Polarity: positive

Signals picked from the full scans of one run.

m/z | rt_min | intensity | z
658.564 | 17.21 | 7.1e1 | -
591.512 | 17.21 | 5.9e1 | -
537.472 | 17.21 | 3.6e1 | -
559.451 | 17.21 | 3.5e1 | -
215.119 | 17.21 | 3.0e1 | -
584.462 | 17.21 | 2.8e1 | -
567.518 | 17.22 | 5.2e1 | -
673.590 | 17.22 | 3.8e1 | -
726.610 | 17.22 | 3.6e1 | -
728.642 | 17.22 | 3.5e1 | -
756.668 | 17.22 | 2.5e1 | -
569.824 | 17.22 | 1.5e1 | -
638.611 | 17.23 | 6.1e1 | -
540.510 | 17.23 | 6.1e1 | -
146.980 | 17.23 | 3.1e1 | -
566.846 | 17.23 | 2.7e1 | -
492.413 | 17.23 | 2.7e1 | -
570.429 | 17.23 | 2.5e1 | -
619.383 | 17.23 | 2.4e1 | -
555.403 | 17.23 | 1.8e1 | -
631.539 | 17.23 | 5.9e1 | -
589.501 | 17.23 | 5.3e1 | -
273.156 | 17.23 | 4.9e1 | -
584.557 | 17.23 | 4.2e1 | -
495.422 | 17.23 | 2.2e1 | -
597.443 | 17.23 | 2.0e1 | -
641.537 | 17.24 | 4.7e1 | -
545.427 | 17.24 | 2.4e1 | -
538.489 | 17.25 | 7.0e1 | -
565.507 | 17.25 | 6.2e1 | -
628.527 | 17.25 | 4.7e1 | -
520.448 | 17.25 | 4.3e1 | -
556.521 | 17.25 | 3.9e1 | -
583.569 | 17.25 | 3.7e1 | -
653.627 | 17.25 | 3.2e1 | -
761.709 | 17.25 | 1.3e1 | -
577.503 | 17.26 | 6.1e1 | -
614.514 | 17.26 | 5.5e1 | -
510.467 | 17.26 | 4.1e1 | -
362.906 | 17.26 | 3.9e1 | -
728.631 | 17.26 | 3.6e1 | -
498.464 | 17.26 | 3.0e1 | -
506.431 | 17.26 | 2.9e1 | -
521.443 | 17.26 | 2.7e1 | -
821.472 | 17.27 | 7.4e1 | -
619.543 | 17.27 | 6.2e1 | -
526.487 | 17.27 | 5.6e1 | -
686.604 | 17.27 | 4.8e1 | -
546.457 | 17.27 | 4.3e1 | -
535.445 | 17.27 | 4.2e1 | -
182.189 | 17.27 | 3.1e1 | -
504.413 | 17.27 | 2.3e1 | -
508.895 | 17.27 | 1.8e1 | -
554.517 | 17.28 | 7.6e1 | -
588.499 | 17.28 | 6.7e1 | -
607.541 | 17.28 | 6.3e1 | -
560.477 | 17.28 | 5.5e1 | -
487.337 | 17.28 | 3.8e1 | -
655.531 | 17.28 | 3.4e1 | -
215.122 | 17.28 | 2.6e1 | -
103.960 | 17.28 | 1.9e1 | -
144.987 | 17.28 | 4.9e1 | -
533.436 | 17.28 | 2.7e1 | -
393.279 | 17.28 | 1.9e1 | -
304.286 | 17.28 | 1.8e1 | -
579.514 | 17.29 | 6.3e1 | -
600.491 | 17.29 | 6.1e1 | -
716.628 | 17.29 | 4.9e1 | -
601.486 | 17.29 | 4.6e1 | -
326.860 | 17.29 | 2.6e1 | -
571.434 | 17.29 | 2.5e1 | -
519.435 | 17.29 | 2.4e1 | -
545.438 | 17.29 | 2.3e1 | -
841.730 | 17.29 | 1.6e1 | -
197.969 | 17.29 | 1.5e1 | -
642.542 | 17.30 | 6.4e1 | -
510.459 | 17.30 | 6.1e1 | -
653.523 | 17.30 | 3.2e1 | -
729.625 | 17.30 | 2.6e1 | -
186.141 | 17.30 | 2.4e1 | -
355.266 | 17.30 | 2.0e1 | -
508.904 | 17.30 | 1.5e1 | -
688.609 | 17.31 | 6.1e1 | -
637.587 | 17.31 | 6.0e1 | -
430.894 | 17.31 | 5.7e1 | -
581.529 | 17.31 | 5.7e1 | -
512.481 | 17.31 | 3.6e1 | -
613.490 | 17.31 | 3.3e1 | -
644.545 | 17.32 | 7.0e1 | -
645.562 | 17.32 | 5.3e1 | -
534.460 | 17.32 | 5.2e1 | -
657.539 | 17.32 | 4.6e1 | -
496.444 | 17.32 | 4.1e1 | -
549.462 | 17.32 | 3.8e1 | -
558.444 | 17.32 | 3.4e1 | -
683.585 | 17.32 | 3.3e1 | -
556.537 | 17.32 | 3.1e1 | -
525.473 | 17.32 | 3.1e1 | -
528.507 | 17.32 | 2.7e1 | -
619.538 | 17.33 | 6.9e1 | -
587.481 | 17.33 | 4.5e1 | -
533.422 | 17.33 | 3.3e1 | -
539.493 | 17.33 | 3.2e1 | -
537.874 | 17.33 | 2.7e1 | -
605.527 | 17.34 | 6.9e1 | -
506.428 | 17.34 | 3.1e1 | -
236.976 | 17.34 | 2.3e1 | -
197.974 | 17.34 | 1.8e1 | -
623.576 | 17.34 | 7.2e1 | -
649.581 | 17.34 | 6.2e1 | -
633.549 | 17.34 | 5.8e1 | -
641.533 | 17.34 | 3.7e1 | -
497.441 | 17.34 | 1.9e1 | -
511.457 | 17.34 | 1.9e1 | -
217.101 | 17.34 | 1.8e1 | -
391.253 | 17.34 | 1.5e1 | -
568.539 | 17.35 | 7.8e1 | -
677.616 | 17.35 | 5.0e1 | -
584.566 | 17.35 | 3.9e1 | -
598.573 | 17.35 | 3.9e1 | -
573.455 | 17.35 | 3.7e1 | -
480.411 | 17.35 | 2.0e1 | -
550.493 | 17.36 | 7.9e1 | -
663.597 | 17.36 | 5.7e1 | -
553.496 | 17.36 | 5.1e1 | -
613.506 | 17.36 | 4.1e1 | -
557.417 | 17.36 | 1.8e1 | -
365.875 | 17.36 | 1.3e1 | -
538.492 | 17.37 | 7.0e1 | -
536.474 | 17.37 | 7.0e1 | -
674.598 | 17.37 | 7.0e1 | -
602.512 | 17.37 | 6.7e1 | -
692.632 | 17.37 | 6.7e1 | -
548.473 | 17.37 | 6.6e1 | -
656.561 | 17.37 | 6.5e1 | -
665.612 | 17.37 | 5.6e1 | -
686.458 | 17.37 | 4.2e1 | -
698.590 | 17.37 | 4.1e1 | -
158.964 | 17.38 | 7.5e1 | -
574.484 | 17.38 | 6.2e1 | -
631.543 | 17.38 | 6.2e1 | -
694.624 | 17.38 | 5.0e1 | -
643.540 | 17.38 | 4.9e1 | -
526.494 | 17.38 | 4.7e1 | -
511.483 | 17.38 | 2.3e1 | -
519.423 | 17.38 | 2.2e1 | -
197.976 | 17.38 | 2.0e1 | -
562.491 | 17.39 | 7.7e1 | -
635.571 | 17.39 | 7.4e1 | -
706.628 | 17.39 | 6.8e1 | -
352.342 | 17.39 | 6.3e1 | 1
601.499 | 17.39 | 5.0e1 | -
558.458 | 17.39 | 3.1e1 | -
802.723 | 17.39 | 2.1e1 | -
259.139 | 17.39 | 1.5e1 | -
485.328 | 17.39 | 1.3e1 | -
593.525 | 17.39 | 7.1e1 | -
144.986 | 17.39 | 5.8e1 | -
551.492 | 17.39 | 5.1e1 | -
561.467 | 17.39 | 4.7e1 | -
682.604 | 17.39 | 4.6e1 | -
572.478 | 17.39 | 3.8e1 | -
494.436 | 17.39 | 3.4e1 | -
556.554 | 17.39 | 2.7e1 | -
478.411 | 17.39 | 1.6e1 | -
537.472 | 17.40 | 3.8e1 | -
455.276 | 17.40 | 3.6e1 | -
740.618 | 17.40 | 3.2e1 | -
545.423 | 17.40 | 3.0e1 | -
215.118 | 17.40 | 2.9e1 | -
690.612 | 17.41 | 7.2e1 | -
744.650 | 17.41 | 3.4e1 | -
782.662 | 17.41 | 1.9e1 | -
647.569 | 17.42 | 7.0e1 | -
605.529 | 17.42 | 6.9e1 | -
584.554 | 17.42 | 4.3e1 | -
738.643 | 17.42 | 2.7e1 | -
482.427 | 17.42 | 2.4e1 | -
816.534 | 17.42 | 1.9e1 | -
1221.610 | 17.42 | 1.7e1 | -
614.506 | 17.43 | 5.7e1 | -
581.538 | 17.43 | 5.7e1 | -
730.634 | 17.43 | 5.1e1 | -
716.643 | 17.43 | 4.7e1 | -
687.578 | 17.43 | 4.4e1 | -
547.459 | 17.43 | 3.3e1 | -
326.327 | 17.43 | 2.8e1 | -
762.694 | 17.43 | 2.2e1 | -
681.529 | 17.43 | 2.1e1 | -
766.638 | 17.43 | 1.8e1 | -
450.376 | 17.43 | 1.7e1 | -
630.536 | 17.44 | 7.9e1 | -
607.548 | 17.44 | 7.1e1 | -
652.612 | 17.44 | 6.9e1 | -
540.502 | 17.44 | 6.4e1 | -
617.527 | 17.44 | 6.0e1 | -
565.504 | 17.44 | 5.2e1 | -
469.892 | 17.44 | 4.5e1 | -
433.306 | 17.44 | 2.5e1 | -
605.844 | 17.44 | 2.2e1 | -
752.595 | 17.44 | 1.7e1 | -
688.604 | 17.45 | 7.3e1 | 1
600.499 | 17.45 | 5.6e1 | -
603.509 | 17.45 | 5.4e1 | -
628.526 | 17.45 | 5.2e1 | -
659.562 | 17.45 | 5.0e1 | -
670.558 | 17.45 | 4.7e1 | -
744.661 | 17.45 | 4.6e1 | -
641.518 | 17.45 | 4.0e1 | -
229.134 | 17.45 | 3.8e1 | -
572.464 | 17.45 | 3.7e1 | -
756.657 | 17.45 | 3.2e1 | -
797.457 | 17.45 | 3.1e1 | -
518.436 | 17.45 | 2.6e1 | -
486.478 | 17.45 | 1.4e1 | -
644.549 | 17.45 | 7.7e1 | -
674.594 | 17.45 | 6.8e1 | -
635.562 | 17.45 | 6.7e1 | -
524.484 | 17.45 | 6.3e1 | -
685.592 | 17.45 | 3.0e1 | -
686.440 | 17.45 | 3.0e1 | -
519.418 | 17.45 | 2.3e1 | -
784.702 | 17.45 | 1.4e1 | -
567.517 | 17.46 | 6.3e1 | -
512.488 | 17.46 | 4.4e1 | -
1022.552 | 17.46 | 3.2e1 | -
728.661 | 17.46 | 3.0e1 | -
331.192 | 17.46 | 1.5e1 | -
704.630 | 17.47 | 7.5e1 | -
591.515 | 17.47 | 6.5e1 | -
645.562 | 17.47 | 5.3e1 | -
671.564 | 17.47 | 4.4e1 | -
497.451 | 17.47 | 1.7e1 | -
103.963 | 17.47 | 1.6e1 | -
430.889 | 17.48 | 6.1e1 | -
560.468 | 17.48 | 5.2e1 | -
643.528 | 17.48 | 4.9e1 | -
677.605 | 17.48 | 4.7e1 | -
573.462 | 17.48 | 3.7e1 | -
498.463 | 17.48 | 3.3e1 | -
525.473 | 17.48 | 2.7e1 | -
689.471 | 17.48 | 2.0e1 | -
452.374 | 17.48 | 1.3e1 | -
1021.547 | 17.49 | 5.1e1 | -
575.493 | 17.49 | 4.3e1 | -
686.469 | 17.49 | 4.1e1 | -
539.489 | 17.49 | 3.9e1 | -
559.452 | 17.49 | 3.6e1 | -
571.446 | 17.49 | 3.0e1 | -
609.549 | 17.50 | 7.7e1 | -
577.501 | 17.50 | 5.9e1 | -
548.478 | 17.50 | 5.5e1 | -
589.503 | 17.50 | 5.5e1 | -
362.909 | 17.50 | 4.8e1 | -
508.446 | 17.50 | 4.4e1 | -
215.123 | 17.50 | 3.3e1 | -
541.513 | 17.50 | 2.9e1 | -
542.531 | 17.50 | 2.9e1 | -
771.714 | 17.50 | 1.7e1 | -
613.595 | 17.50 | 1.6e1 | -
522.458 | 17.50 | 5.5e1 | -
647.571 | 17.50 | 5.1e1 | -
413.240 | 17.50 | 4.1e1 | -
687.595 | 17.50 | 3.8e1 | -
549.470 | 17.50 | 3.7e1 | -
521.445 | 17.50 | 3.1e1 | -
605.858 | 17.50 | 2.0e1 | -
527.505 | 17.50 | 1.9e1 | -
593.524 | 17.51 | 7.5e1 | -
619.543 | 17.51 | 7.4e1 | -
595.554 | 17.51 | 6.7e1 | -
649.591 | 17.51 | 6.2e1 | -
615.507 | 17.51 | 5.3e1 | -
675.597 | 17.51 | 4.6e1 | -
684.572 | 17.51 | 4.4e1 | -
683.574 | 17.51 | 4.2e1 | -
569.530 | 17.51 | 4.1e1 | -
508.455 | 17.51 | 3.1e1 | -
823.470 | 17.51 | 2.6e1 | -
443.298 | 17.51 | 2.1e1 | -
1023.563 | 17.51 | 1.9e1 | -
124.090 | 17.51 | 1.4e1 | -
631.540 | 17.52 | 6.5e1 | -
661.588 | 17.52 | 6.0e1 | -
686.598 | 17.52 | 4.9e1 | -
558.458 | 17.52 | 3.2e1 | -
484.458 | 17.52 | 2.5e1 | -
504.416 | 17.52 | 1.8e1 | -
676.598 | 17.53 | 7.6e1 | -
623.558 | 17.53 | 6.4e1 | -
430.891 | 17.53 | 5.5e1 | -
629.510 | 17.53 | 4.1e1 | -
657.550 | 17.53 | 4.1e1 | -
719.655 | 17.53 | 3.0e1 | -
506.433 | 17.53 | 3.0e1 | -
616.523 | 17.54 | 6.9e1 | -
642.536 | 17.54 | 5.8e1 | -
548.467 | 17.54 | 5.8e1 | -
581.535 | 17.54 | 5.5e1 | -
586.484 | 17.54 | 5.2e1 | -
546.453 | 17.54 | 4.3e1 | -
587.489 | 17.54 | 3.9e1 | -
570.557 | 17.54 | 3.9e1 | -
547.458 | 17.54 | 3.2e1 | -
528.494 | 17.54 | 3.2e1 | -
421.306 | 17.54 | 2.9e1 | -
633.553 | 17.55 | 6.6e1 | -
822.476 | 17.55 | 6.6e1 | -
562.486 | 17.55 | 5.9e1 | -
663.613 | 17.55 | 5.2e1 | -
670.572 | 17.55 | 5.0e1 | -
643.543 | 17.55 | 4.5e1 | -
599.486 | 17.55 | 3.5e1 | -
498.865 | 17.55 | 3.2e1 | -
498.468 | 17.55 | 3.0e1 | -
583.443 | 17.55 | 3.0e1 | -
638.599 | 17.56 | 7.7e1 | -
706.629 | 17.56 | 6.3e1 | -
577.493 | 17.56 | 5.3e1 | -
589.484 | 17.56 | 4.7e1 | -
575.477 | 17.56 | 3.8e1 | -
612.477 | 17.56 | 3.3e1 | -
509.442 | 17.56 | 2.7e1 | -
494.430 | 17.56 | 2.6e1 | -
492.416 | 17.56 | 2.2e1 | -
508.908 | 17.56 | 2.0e1 | -
513.484 | 17.56 | 1.7e1 | -
674.603 | 17.56 | 7.3e1 | -
621.567 | 17.56 | 6.8e1 | -
591.511 | 17.56 | 6.6e1 | -
526.492 | 17.56 | 5.1e1 | -
539.494 | 17.56 | 3.7e1 | -
533.444 | 17.56 | 3.2e1 | -
519.426 | 17.56 | 2.5e1 | -
478.401 | 17.56 | 2.2e1 | -
514.498 | 17.56 | 2.1e1 | -
773.730 | 17.56 | 2.0e1 | -
770.597 | 17.56 | 1.7e1 | -
490.405 | 17.56 | 1.5e1 | -
579.511 | 17.57 | 6.5e1 | -
605.524 | 17.57 | 5.9e1 | -
645.560 | 17.57 | 5.5e1 | -
712.613 | 17.57 | 4.3e1 | -
182.185 | 17.57 | 4.3e1 | -
705.616 | 17.57 | 4.2e1 | -
524.477 | 17.57 | 4.1e1 | -
186.143 | 17.57 | 3.6e1 | -
603.515 | 17.58 | 5.2e1 | -
655.540 | 17.58 | 4.8e1 | -
563.486 | 17.58 | 4.3e1 | -
522.463 | 17.58 | 4.0e1 | -
572.472 | 17.58 | 3.8e1 | -
681.623 | 17.58 | 3.2e1 | -
147.934 | 17.58 | 1.9e1 | -
543.421 | 17.58 | 1.8e1 | -
440.931 | 17.58 | 1.6e1 | -
692.617 | 17.59 | 7.6e1 | -
273.157 | 17.59 | 4.1e1 | -
748.652 | 17.59 | 3.4e1 | -
671.550 | 17.59 | 3.3e1 | -
760.648 | 17.59 | 3.1e1 | -
365.876 | 17.59 | 2.1e1 | -
596.547 | 17.60 | 6.4e1 | -
628.517 | 17.60 | 4.8e1 | -
496.450 | 17.60 | 2.3e1 | -
102.132 | 17.61 | 4.2e1 | -
684.591 | 17.61 | 3.8e1 | -
512.487 | 17.61 | 3.1e1 | -
821.473 | 17.61 | 7.4e1 | -
129.988 | 17.61 | 4.7e1 | -
105.960 | 17.61 | 4.4e1 | -
229.133 | 17.61 | 3.1e1 | -
482.439 | 17.61 | 2.1e1 | -
696.586 | 17.62 | 4.7e1 | -
601.505 | 17.62 | 3.9e1 | -
803.746 | 17.62 | 1.6e1 | -
629.523 | 17.63 | 4.9e1 | -
715.615 | 17.63 | 2.2e1 | -
649.574 | 17.64 | 4.9e1 | -
524.489 | 17.64 | 3.9e1 | -
735.691 | 17.64 | 3.1e1 | -
557.419 | 17.64 | 1.9e1 | -
690.623 | 17.65 | 5.7e1 | -
822.460 | 17.65 | 5.2e1 | -
510.470 | 17.65 | 2.7e1 | -
704.630 | 17.66 | 6.0e1 | -
945.747 | 17.66 | 3.9e1 | -
734.711 | 17.67 | 7.5e1 | -
877.765 | 17.67 | 4.8e1 | -
1013.724 | 17.67 | 3.5e1 | -
1074.642 | 17.67 | 3.5e1 | -
526.503 | 17.67 | 3.3e1 | -
870.692 | 17.67 | 5.3e1 | -
708.613 | 17.67 | 5.0e1 | -
1221.655 | 17.67 | 3.4e1 | -
1450.599 | 17.67 | 3.4e1 | -
750.698 | 17.67 | 3.4e1 | -
742.601 | 17.67 | 3.3e1 | -
530.805 | 17.67 | 3.1e1 | -
558.461 | 17.67 | 2.8e1 | -
